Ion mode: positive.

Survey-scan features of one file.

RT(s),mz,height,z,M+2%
44,128.017,2.9e2,-,-
44,200.933,4.3e2,-,-
44,199.937,4.2e2,-,-
44,224.986,3.8e2,-,-
44,312.911,3.5e2,-,-
44,400.893,2.9e2,-,-
44,151.032,2.6e2,-,-
45,198.927,1.4e3,-,-
45,458.841,1.3e3,1,22
45,109.997,1.1e3,-,-
45,182.955,1.0e3,-,-
45,223.981,9.0e2,-,-
45,442.865,8.1e2,1,44
45,572.821,7.1e2,1,45
45,328.887,7.0e2,1,26
45,111.008,5.6e2,-,-
45,588.799,5.5e2,1,-
45,344.864,5.5e2,-,-
45,474.820,5.5e2,-,-
45,112.003,5.4e2,-,-
45,184.956,4.5e2,1,12
45,556.846,4.4e2,1,62
45,183.959,4.1e2,-,-
45,398.894,3.7e2,-,-
45,110.258,3.6e2,-,-
45,225.981,3.5e2,1,-
45,414.871,3.0e2,1,69
45,110.313,2.9e2,-,-
45,239.961,2.9e2,-,-
45,200.969,2.9e2,-,-
45,702.778,2.6e2,1,-
45,686.800,2.4e2,1,-
45,214.908,1.3e3,-,-
45,125.981,7.6e2,-,-
45,216.945,2.5e2,-,-
46,146.162,3.7e2,-,-
47,320.857,1.6e3,1,43
47,550.750,3.9e2,-,-
47,534.775,2.9e2,-,-
47,450.813,2.7e2,-,-
